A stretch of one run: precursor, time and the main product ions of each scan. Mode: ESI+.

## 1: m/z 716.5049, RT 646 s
351.2331/27
419.2718/23
424.2816/25
438.2996/34
447.3020/40
477.3148/23
505.3468/27
667.4706/24
668.1361/42
716.5054/999

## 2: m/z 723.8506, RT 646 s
175.1373/230
409.2805/301
417.2732/410
533.8608/228
562.3848/237
667.4738/925
667.8074/546
668.1373/999
668.4736/259
682.1471/390

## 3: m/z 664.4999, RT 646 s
117.0941/450
380.2542/469
389.2610/833
409.2783/763
447.3068/999
467.3204/530
505.3468/721
525.3620/477
563.3922/583
621.4324/754

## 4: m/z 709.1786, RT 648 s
395.2621/494
438.3006/350
453.3090/363
482.3271/501
505.3477/357
511.3461/350
535.3614/367
667.4709/867
667.8038/999
668.1380/366

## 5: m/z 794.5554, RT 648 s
99.0809/68
115.0786/70
409.2743/81
454.2906/62
667.4725/62
716.5061/81
731.1653/65
731.5322/68
745.8540/109
794.5582/999

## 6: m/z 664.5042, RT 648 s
117.0947/678
380.2563/665
389.2619/999
409.2790/792
438.2984/774
447.3062/927
467.3233/835
505.3489/899
563.3922/798
621.4341/644

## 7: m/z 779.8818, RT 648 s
417.2744/57
438.2990/89
555.8762/67
667.8010/97
668.1401/90
716.1658/84
730.8419/146
731.1769/164
731.5341/187
779.8823/999

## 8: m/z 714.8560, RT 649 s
373.2495/456
438.3046/414
447.3064/475
467.3191/505
505.3447/387
621.4367/413
667.4716/776
667.8054/999
668.1471/384
709.4936/455

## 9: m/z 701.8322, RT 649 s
117.0925/39
233.1797/38
402.2712/38
409.2748/45
431.2930/54
460.3106/75
563.3929/43
680.4818/43
682.1479/39
701.8298/999

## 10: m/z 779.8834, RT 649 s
115.0754/41
151.0881/45
403.2556/51
452.2911/44
490.3265/49
562.3840/52
731.1795/56
731.5087/64
731.8512/48
779.8826/999

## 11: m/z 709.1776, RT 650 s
117.0954/589
175.1376/541
186.1279/491
380.2557/479
395.2579/614
409.2750/501
424.2866/820
453.3057/637
667.4709/801
667.8088/999

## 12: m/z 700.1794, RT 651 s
117.0946/999
389.2646/517
409.2814/604
438.3030/736
447.3054/629
460.3108/498
496.3461/456
505.3509/464
525.3643/444
679.4802/494

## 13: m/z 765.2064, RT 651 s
175.1359/39
395.2626/50
482.8249/38
497.3288/42
667.8027/39
716.1750/72
716.4990/106
716.8398/68
717.5158/49
765.2076/999

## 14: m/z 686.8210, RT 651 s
380.2598/102
380.7528/68
409.2901/74
438.2980/86
447.3057/66
505.3471/89
667.4757/178
667.8058/257
668.1455/86
686.8210/999

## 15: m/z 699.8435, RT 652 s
380.2578/643
409.2795/999
431.2911/709
431.7958/692
438.3016/798
447.3073/922
460.3156/804
467.3245/697
607.4186/603
696.9789/790

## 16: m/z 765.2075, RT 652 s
117.0929/32
447.2984/31
468.3176/47
496.3452/29
540.8851/31
716.1705/55
716.5097/68
716.8394/62
717.1760/30
765.2080/999

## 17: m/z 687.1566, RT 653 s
175.1380/65
186.1354/45
371.2534/50
438.3001/47
447.3050/58
496.3467/46
667.4741/75
667.8043/69
679.4818/41
687.1554/999

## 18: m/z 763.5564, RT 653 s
273.1955/356
438.2997/330
453.3026/366
468.3124/356
526.3546/408
716.1756/999
716.5078/955
716.8417/730
717.1736/428
760.1943/367

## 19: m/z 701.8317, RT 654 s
244.1717/18
380.2579/24
380.7635/21
402.2705/25
409.2750/21
431.2913/18
438.3000/20
447.3051/23
460.3149/24
701.8326/999

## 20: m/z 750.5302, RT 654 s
117.0950/81
175.1378/50
388.2542/44
482.3217/48
562.3810/43
701.4910/136
701.8276/95
702.1687/135
702.5089/47
750.5303/999

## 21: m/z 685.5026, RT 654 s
380.2578/794
389.2603/711
409.2793/999
438.2976/704
447.3110/662
467.3197/737
505.3484/757
563.3959/717
679.4779/764
682.4830/857

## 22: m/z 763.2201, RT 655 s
117.0950/792
438.7988/664
467.8188/654
526.3591/799
526.8488/680
584.4032/660
613.9181/660
716.1681/897
716.5075/999
716.8397/897

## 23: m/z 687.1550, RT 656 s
117.0953/37
389.2612/52
409.2797/30
438.3002/41
447.3035/43
467.3205/34
525.3634/30
621.4358/30
679.4732/33
687.1556/999

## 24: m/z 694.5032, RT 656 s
351.2332/478
371.2484/517
373.2465/549
380.2507/900
402.2710/999
431.2916/584
438.2968/492
447.3041/557
460.3172/528
467.3215/599

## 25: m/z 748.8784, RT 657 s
117.0939/311
431.2909/318
438.3021/389
447.3080/298
453.3034/302
466.3129/310
701.4953/752
701.8325/999
702.1661/776
702.4980/347

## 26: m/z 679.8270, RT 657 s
175.1373/587
380.2575/584
380.7579/568
389.2591/567
409.2762/999
409.7838/587
438.2993/916
447.3072/761
467.3229/550
505.3455/703

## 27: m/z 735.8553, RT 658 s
117.0962/41
429.2882/41
467.8173/46
482.3354/40
686.8130/75
687.1525/191
687.4894/179
687.8217/46
716.8302/43
735.8541/999

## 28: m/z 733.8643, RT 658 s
424.2814/161
438.3021/144
453.3089/130
505.3444/139
686.8183/459
687.1537/999
687.4892/514
687.8227/316
731.1797/150
731.5100/218

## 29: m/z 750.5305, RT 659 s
186.1290/30
389.2631/30
417.2808/30
475.3140/27
533.3683/30
695.4762/34
701.4914/26
701.8265/61
702.1710/36
750.5306/999

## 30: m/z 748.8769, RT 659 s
359.2313/575
409.2806/528
417.2715/749
447.3044/653
475.3224/533
504.3416/470
701.4938/867
701.8278/999
702.1681/709
737.5181/514

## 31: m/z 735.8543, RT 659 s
313.2106/43
380.2604/34
424.2778/36
467.3224/42
679.4805/38
686.8171/80
687.1525/125
687.4911/107
687.8238/62
735.8533/999

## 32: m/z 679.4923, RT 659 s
380.2576/568
380.7571/367
389.2633/457
409.2780/469
438.3006/999
438.8012/625
447.3032/469
467.3211/667
525.3692/438
563.3912/387

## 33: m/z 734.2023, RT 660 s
117.0929/239
395.2632/224
409.2769/264
453.3021/270
477.3125/245
482.3297/253
686.8210/999
687.1539/967
687.4876/730
687.8260/289

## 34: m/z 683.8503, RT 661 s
380.2570/632
389.2621/780
409.2784/860
438.3012/728
447.3058/999
467.3213/849
496.3431/632
505.3508/807
563.3935/749
621.4367/787

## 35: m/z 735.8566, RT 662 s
361.2297/24
482.3266/26
511.3488/30
540.3729/31
686.8260/56
687.1555/45
687.4893/53
687.8253/29
709.4913/25
735.8555/999

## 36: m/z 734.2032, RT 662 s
366.2409/230
419.2738/322
424.7871/277
467.3221/249
482.3297/244
511.8531/225
686.8198/999
687.1563/963
687.4833/660
687.8236/388

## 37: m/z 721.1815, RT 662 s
108.0894/48
117.0960/100
389.2643/64
438.3014/55
467.3275/50
489.3320/77
496.3392/51
518.3548/50
701.5056/78
721.1811/999

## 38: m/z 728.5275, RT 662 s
117.0938/323
366.2422/235
395.2618/292
409.7863/203
453.3059/246
482.3239/305
569.3888/265
686.8220/999
687.1531/733
687.4900/413

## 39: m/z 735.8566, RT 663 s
389.2614/38
409.2800/29
419.2751/22
438.2999/24
686.8203/27
687.1540/49
687.4903/45
687.8278/29
709.4898/24
735.8563/999

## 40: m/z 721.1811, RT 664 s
175.1378/42
431.2928/62
438.2955/54
467.3166/45
489.3334/52
505.3484/40
621.4357/59
701.5020/72
701.8311/49
721.1805/999

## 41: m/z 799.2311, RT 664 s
253.1753/76
347.2035/65
410.2659/89
431.2988/68
519.3451/65
686.8229/116
687.1591/140
750.8624/100
779.5533/63
799.2285/999

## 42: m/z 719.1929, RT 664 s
117.0937/932
175.1380/811
389.2661/999
390.2849/832
402.7761/840
431.2959/853
433.2921/999
460.3164/790
489.3262/903
716.5187/853

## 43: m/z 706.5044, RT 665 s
186.1282/84
438.2994/107
467.3199/101
496.3438/79
554.8929/72
686.8208/357
687.1585/228
687.4860/210
687.8256/76
706.5025/999

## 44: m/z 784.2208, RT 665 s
117.0948/66
409.2774/66
496.8573/65
613.4212/68
687.1688/67
735.5170/164
735.8585/233
736.1807/288
736.5215/120
784.2198/999

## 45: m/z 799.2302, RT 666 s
117.0942/70
215.1492/63
438.2990/66
449.2892/68
490.3268/83
606.9191/61
687.4874/72
737.5257/63
750.5328/104
799.2292/999

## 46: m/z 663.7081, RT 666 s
157.1270/374
388.2537/311
395.2665/386
409.2700/284
459.1185/317
467.3201/486
475.3205/495
496.3379/317
612.4227/344
663.7081/999

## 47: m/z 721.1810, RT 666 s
313.2085/22
431.2942/31
447.3085/36
489.3374/34
489.8345/26
496.3409/23
505.3510/29
621.4291/26
679.4721/25
721.1802/999

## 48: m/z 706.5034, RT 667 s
380.7583/74
389.2657/63
438.3001/79
447.3057/83
679.4789/63
686.8182/58
687.1586/108
687.4932/100
687.8164/61
706.5034/999

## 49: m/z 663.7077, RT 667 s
294.6845/164
342.7512/166
395.2535/218
422.2920/151
483.3261/246
562.3885/185
627.0082/158
641.4418/242
641.9756/198
663.7088/999

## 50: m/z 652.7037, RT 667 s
66.9471/130
98.0731/134
190.0808/129
401.2560/200
403.2668/129
447.2987/144
490.8189/151
534.3590/139
559.2061/130
652.6988/999

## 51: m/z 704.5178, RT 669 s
175.1373/411
409.2798/682
447.3087/999
467.3227/963
496.3450/511
505.3480/487
525.3668/479
679.4774/441
701.4974/448
701.8391/504

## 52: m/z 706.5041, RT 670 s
117.0946/42
380.2582/42
380.7616/33
389.2649/48
409.2805/59
438.3009/41
447.3072/39
467.3218/37
525.3623/49
706.5048/999

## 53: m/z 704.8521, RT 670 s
380.2560/563
409.2783/587
438.3020/999
438.8037/502
447.3063/841
467.3219/662
467.8241/477
496.3440/528
505.3493/624
525.3696/514

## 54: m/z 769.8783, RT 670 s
409.2802/46
446.3008/46
475.3196/47
706.5159/49
720.8436/80
721.1823/86
721.5125/96
721.8523/45
722.1905/51
769.8794/999

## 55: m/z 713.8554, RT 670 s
175.1387/821
186.1345/849
389.2630/821
431.2912/841
438.2975/817
460.3189/942
489.3382/999
518.3606/918
547.3723/979
711.0017/854

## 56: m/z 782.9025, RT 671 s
175.1384/818
439.2934/936
447.3080/949
497.3350/877
706.1669/922
706.5001/726
735.5188/667
735.8535/704
736.5165/695
738.5145/999

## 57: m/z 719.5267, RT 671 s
389.2617/529
402.2727/697
409.2783/999
431.2942/547
433.2896/571
438.2994/710
460.3145/782
467.3197/897
505.3492/678
679.4843/732

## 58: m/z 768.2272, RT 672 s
409.2750/146
417.2733/161
446.2972/158
475.3259/229
533.3689/165
562.3849/199
720.8464/434
721.1810/999
721.5150/321
721.8433/266

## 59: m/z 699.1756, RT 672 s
175.1372/469
186.1310/392
380.7578/556
409.2813/677
409.7848/482
438.3033/999
447.3080/492
467.3214/559
496.3428/421
554.3859/411

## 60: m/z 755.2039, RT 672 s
395.7653/64
438.3032/56
453.3041/80
706.1735/285
706.5044/242
706.8353/186
707.1675/133
707.8497/57
735.8447/72
755.2029/999

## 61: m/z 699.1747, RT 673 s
117.0941/591
389.2630/999
409.2755/889
438.3011/545
447.3044/864
467.3223/501
496.3444/504
496.8474/525
505.3478/561
525.3576/495

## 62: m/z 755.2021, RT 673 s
409.2755/67
438.3059/64
453.8044/60
511.8527/55
621.4340/54
706.1719/111
706.4981/257
706.8360/134
707.1718/122
755.2030/999

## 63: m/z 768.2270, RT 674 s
417.2760/322
447.3061/270
467.3194/463
496.3462/301
562.3818/280
706.4948/317
720.8519/444
721.1728/999
721.5133/597
721.8478/270

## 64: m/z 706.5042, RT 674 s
380.2558/28
389.2621/27
438.3018/48
447.3075/37
467.3209/40
496.3425/38
505.3467/33
563.3898/26
679.4796/26
706.5049/999

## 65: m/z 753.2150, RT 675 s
117.0950/168
447.3005/187
467.8236/179
482.3275/192
482.8184/163
511.3487/204
706.1661/920
706.5040/966
706.8378/999
707.1713/261

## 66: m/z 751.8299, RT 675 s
186.1361/135
424.2796/128
467.3180/135
511.3507/114
540.3676/162
706.1675/519
706.5031/999
706.8353/289
707.1685/233
707.5120/180

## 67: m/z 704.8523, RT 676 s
380.2581/539
389.2610/632
409.2786/726
438.3009/965
447.3039/855
467.3224/999
496.3430/634
505.3502/683
563.3927/640
679.4816/823

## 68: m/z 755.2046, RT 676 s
424.2819/32
447.3090/36
482.3252/34
511.3465/44
706.1673/59
706.5031/97
706.8347/101
707.1738/55
737.5273/32
755.2039/999

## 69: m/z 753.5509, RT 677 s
175.1398/175
424.2830/162
453.3080/184
482.3369/157
569.3975/133
706.1688/679
706.5031/999
706.8369/679
707.1706/283
707.5115/136

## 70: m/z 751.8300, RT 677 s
117.0954/155
313.2094/159
361.2296/160
389.2578/231
424.2904/193
540.3729/212
706.1721/937
706.5037/999
706.8371/655
707.1705/351

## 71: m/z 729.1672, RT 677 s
117.0953/117
166.1006/113
402.2668/90
505.3445/121
706.1691/999
706.5027/675
706.8401/654
707.1686/321
711.4910/102
725.8462/140

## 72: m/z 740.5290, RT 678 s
322.2116/78
335.2216/80
438.2944/70
460.3129/111
467.3241/101
518.3690/116
605.4235/70
720.8418/118
721.1874/141
740.5272/999

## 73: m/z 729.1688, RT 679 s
409.7796/161
706.1678/978
706.5028/766
706.8378/999
707.1694/619
707.5005/153
725.5070/344
725.8499/371
726.1839/265
726.5120/211

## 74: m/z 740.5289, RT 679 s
373.2470/42
380.2642/57
402.2645/55
409.2755/71
409.7739/62
431.2924/45
447.3049/74
679.4785/47
721.1732/59
740.5267/999

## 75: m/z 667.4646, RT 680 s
133.0910/999
275.1575/846
374.2453/900
395.7636/837
483.3242/909
495.3182/927
525.3665/810
533.3734/963
547.3756/855
548.3606/864

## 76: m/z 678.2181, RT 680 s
441.7822/183
455.9674/161
493.3336/198
497.3346/198
527.3393/218
569.3902/167
598.9111/241
620.4298/160
650.9324/174
678.2152/999

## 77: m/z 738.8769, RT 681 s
409.2805/671
431.2943/999
438.2986/590
489.3318/649
505.3526/649
554.8964/546
563.3908/568
576.9084/778
736.7615/690
737.0085/549

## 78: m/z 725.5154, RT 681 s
438.8034/115
447.3076/93
496.3392/146
706.1688/249
706.5047/229
706.8372/191
707.1662/93
721.8448/178
722.1824/105
725.5158/999

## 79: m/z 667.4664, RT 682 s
133.0906/194
347.1525/191
429.2986/187
504.3388/205
540.8855/209
576.3987/271
591.4042/409
648.4546/293
664.1661/227
667.4691/999

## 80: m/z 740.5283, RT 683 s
380.2553/29
389.2584/32
431.2927/35
438.3001/30
438.8055/39
447.3050/28
491.3341/29
723.5002/35
737.5182/32
740.5287/999

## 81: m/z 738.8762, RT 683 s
186.1296/607
402.2709/663
431.2908/999
431.7957/722
433.2905/613
438.3016/694
447.3093/962
547.3759/624
723.5135/607
736.7629/680

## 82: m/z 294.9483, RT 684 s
115.9671/999
117.9625/480
133.9792/192
135.9779/79
158.9714/111
172.0964/110
213.9516/96
247.9843/88
248.1168/77
254.9744/76

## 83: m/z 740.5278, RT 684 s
373.2459/27
375.2446/25
409.2785/26
431.2911/31
431.7946/27
438.3037/35
447.3084/33
460.3152/29
563.3936/24
740.5294/999

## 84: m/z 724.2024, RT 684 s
380.7531/628
389.2619/625
438.2989/651
447.3061/709
467.3223/999
505.3492/884
525.8655/669
563.3943/643
621.4324/872
721.1780/732

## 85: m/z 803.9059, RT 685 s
410.7717/76
496.3378/77
526.8647/79
584.3917/75
613.4282/85
725.8526/74
740.1868/83
755.5281/101
755.8784/82
803.9019/999

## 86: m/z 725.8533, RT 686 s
117.0940/33
351.2352/32
380.2566/33
409.2806/42
438.3040/37
438.8040/36
447.3076/42
525.3666/35
679.4777/35
725.8536/999

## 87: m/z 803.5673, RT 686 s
410.7746/154
526.8462/122
555.8840/135
725.8366/139
726.1855/117
737.5372/133
754.8905/119
755.2032/215
801.9025/122
803.5717/999

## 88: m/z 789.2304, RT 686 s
417.2762/132
446.3008/80
467.8419/72
496.3552/71
533.3685/80
740.1921/197
740.5244/285
740.8661/146
741.1968/103
789.2289/999

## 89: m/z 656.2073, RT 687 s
137.1129/747
151.0911/720
315.2015/999
344.2237/720
421.2642/792
485.7867/684
504.3461/747
519.3544/846
627.4403/900
653.3958/774

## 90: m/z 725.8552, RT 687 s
117.0962/35
380.2577/32
389.2655/36
409.2798/49
409.7814/32
438.3028/37
447.3028/42
467.3234/42
525.3710/34
725.8552/999

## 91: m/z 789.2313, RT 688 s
417.2718/93
446.2923/118
496.3491/104
725.5199/130
725.8537/107
740.1976/147
740.5344/181
740.8701/91
741.1962/188
789.2304/999

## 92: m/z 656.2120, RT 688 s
124.0834/182
315.2000/234
395.2633/165
446.2960/160
465.3079/165
496.3458/300
535.9823/218
609.4049/167
639.4189/171
656.2081/999

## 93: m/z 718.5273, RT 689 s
351.2384/513
380.2605/779
389.2656/562
390.2643/636
409.2807/781
438.3054/999
447.3089/473
496.3501/546
525.3691/808
621.4381/470

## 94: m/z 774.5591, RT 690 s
453.3035/128
467.8280/89
511.3644/98
569.3981/87
725.5270/242
725.8543/306
726.1874/339
726.5196/271
727.1808/94
774.5558/999

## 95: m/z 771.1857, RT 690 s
425.7911/179
447.3116/210
496.3531/182
651.4509/220
652.4594/206
725.5209/551
725.8581/999
726.1907/733
726.5212/357
726.8660/258

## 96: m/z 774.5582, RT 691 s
117.0940/85
482.3281/79
511.3474/67
525.3693/100
725.5215/254
725.8562/222
726.1865/261
726.5253/222
726.8622/146
774.5595/999

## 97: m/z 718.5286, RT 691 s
117.0975/562
186.1314/598
233.1837/699
380.2584/728
409.2820/848
438.3043/693
467.3259/999
467.8293/588
496.3488/579
525.8739/562

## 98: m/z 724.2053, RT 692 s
186.1297/624
389.2642/742
409.2812/803
438.3018/958
438.8028/748
447.3075/999
467.3250/889
496.3440/654
505.3546/631
679.4844/692

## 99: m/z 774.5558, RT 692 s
157.1038/67
366.2448/58
496.8452/95
540.8759/74
725.5184/182
725.8541/238
726.1913/160
726.5251/98
726.8554/62
774.5563/999

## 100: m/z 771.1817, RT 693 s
117.0957/111
331.2205/120
380.2644/126
409.2783/190
511.3425/119
725.5203/758
725.8563/999
726.1911/609
726.5225/234
726.8749/132

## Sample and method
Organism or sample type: Mus musculus
Instrument: maXis
Sample: material: feces; treatment: drinking water only (control); time: day after treatment: d17; method: C18 reverse phase, positive ESI LC-MS/MS; treatment stage: Post-treatment
